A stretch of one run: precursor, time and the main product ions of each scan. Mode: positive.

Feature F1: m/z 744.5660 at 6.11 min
Large	184.073
Medium	79.054; 86.096; 95.085; 124.999; 185.077; 603.536
Small	81.069; 83.083; 85.101; 91.053; 93.069; 267.282; 601.521; 604.533

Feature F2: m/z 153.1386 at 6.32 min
Large	153.136
Medium	79.055; 84.052; 96.078; 110.070; 125.108

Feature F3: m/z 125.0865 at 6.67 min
Large	83.058; 84.063; 100.951; 107.061

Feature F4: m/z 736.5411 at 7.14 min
Large	184.073
Medium	75.099; 86.096; 125.000; 185.079; 327.077; 383.145; 423.169; 439.201; 495.266; 496.274; 551.334; 552.335; 608.392; 647.419; 648.275; 664.466; 734.579; 736.551
Small	76.074; 80.048; 87.043; 147.121; 255.159; 328.101; 384.147; 434.168; 440.208; 464.356; 497.268; 536.307; 592.227; 594.224; 607.385; 689.462; 733.510

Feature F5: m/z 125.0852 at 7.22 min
Large	83.060; 84.057; 96.045; 107.060
Medium	80.050; 83.118; 97.073; 100.950

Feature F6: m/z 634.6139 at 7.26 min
Large	184.073; 262.252; 310.310
Medium	79.054; 81.070; 82.065; 86.096; 95.074; 95.084; 96.080; 109.101; 125.001; 250.255; 263.256; 264.268; 280.262; 282.278; 311.314; 327.341; 354.373
Small	80.055; 86.061; 94.073; 95.048; 108.085; 121.108; 138.127; 159.119; 185.153; 224.108; 238.251; 245.228; 281.265; 309.326; 593.580; 616.594

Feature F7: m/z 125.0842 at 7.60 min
Large	83.060; 125.085
Medium	79.034; 80.051; 81.052; 82.049; 84.047; 84.060; 84.084; 85.051; 96.079; 100.946; 107.060
Small	107.044

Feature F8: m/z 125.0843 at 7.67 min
Large	83.060; 84.055; 125.083
Medium	81.052; 84.043; 84.083; 85.081; 88.118; 97.077; 107.060; 108.083; 109.056

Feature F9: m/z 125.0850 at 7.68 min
Large	83.061; 107.061; 125.085
Medium	80.049; 82.065; 84.057; 85.051; 92.934; 96.068; 100.949; 108.075

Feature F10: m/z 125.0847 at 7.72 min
Large	83.059; 107.060; 125.083
Medium	78.032; 80.049; 81.053; 84.048
Small	82.939; 116.967

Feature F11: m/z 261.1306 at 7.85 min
Large	261.131
Medium	79.054; 81.071; 93.071; 106.067; 115.964; 122.070; 133.972; 155.043; 219.196
Small	177.110

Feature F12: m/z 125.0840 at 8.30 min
Large	83.059; 125.083
Medium	78.031; 84.046; 84.065; 97.076; 107.059; 108.061; 116.973

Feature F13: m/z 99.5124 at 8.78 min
Large	97.010; 98.007
Medium	74.938; 88.004; 92.948

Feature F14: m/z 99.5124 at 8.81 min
Large	97.010
Medium	74.937; 88.003; 92.949; 95.006; 98.010
Small	77.939

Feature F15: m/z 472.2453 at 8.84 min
Large	81.032; 86.098; 117.072; 140.988; 174.935; 184.072; 187.005; 208.932; 229.941
Medium	82.065; 91.052; 98.982; 104.112; 105.068; 113.070; 123.078; 157.015; 168.003; 171.006; 175.914; 187.929; 195.029; 198.997; 199.027; 210.925; 219.010; 226.938; 227.061; 228.943; 235.024; 246.951; 264.964; 269.103; 284.965; 318.952; 334.967

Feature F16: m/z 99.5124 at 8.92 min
Large	88.005; 97.011
Medium	74.934; 81.936; 90.948; 96.010; 98.006

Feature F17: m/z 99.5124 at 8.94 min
Large	90.950; 96.008; 97.010
Medium	74.935; 80.972; 92.951

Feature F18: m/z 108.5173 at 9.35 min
Large	86.005; 87.004; 96.009
Medium	78.000; 80.929; 87.916; 90.948; 95.013; 96.117; 99.947; 105.015; 106.013

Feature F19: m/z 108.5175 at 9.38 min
Large	84.004; 86.006; 87.003; 96.010
Medium	74.937; 77.999; 88.004; 93.001; 95.013; 95.909; 96.068; 101.018; 104.016; 104.994

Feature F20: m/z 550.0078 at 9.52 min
Large	115.962; 133.969; 247.933; 250.912
Medium	92.029; 92.948; 95.009; 117.959; 118.965; 149.942; 151.979; 155.041; 162.076; 166.013; 168.966; 173.993; 175.986; 185.951; 187.927; 216.787; 217.013; 246.920; 248.874; 280.890; 321.929; 330.845; 336.944; 360.767; 369.694; 436.759; 453.927; 461.806; 499.979; 518.153; 538.006; 545.951

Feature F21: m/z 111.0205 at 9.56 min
Large	87.004; 96.010; 106.014
Medium	77.996; 88.005; 90.946; 91.053; 93.011; 94.006; 97.009; 99.946; 108.958
Small	75.999; 88.969; 89.951; 96.130; 105.954

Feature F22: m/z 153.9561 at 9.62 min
Large	90.949
Medium	84.960; 85.943; 88.949; 89.937; 90.993; 91.013; 100.935; 112.948; 125.961; 135.948

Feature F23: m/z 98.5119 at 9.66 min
Large	87.003; 96.011
Medium	88.952; 90.947; 93.007; 95.010

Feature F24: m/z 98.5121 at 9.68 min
Large	87.004; 90.948; 96.009
Medium	77.957; 85.000; 89.965; 93.010; 94.010; 97.008
Small	87.030

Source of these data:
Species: Mus musculus
Acquired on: maXis
Study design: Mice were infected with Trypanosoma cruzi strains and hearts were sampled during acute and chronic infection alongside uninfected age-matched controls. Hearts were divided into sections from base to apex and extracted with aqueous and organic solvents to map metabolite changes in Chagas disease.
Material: heart tissue
Health: uninfected control
Study: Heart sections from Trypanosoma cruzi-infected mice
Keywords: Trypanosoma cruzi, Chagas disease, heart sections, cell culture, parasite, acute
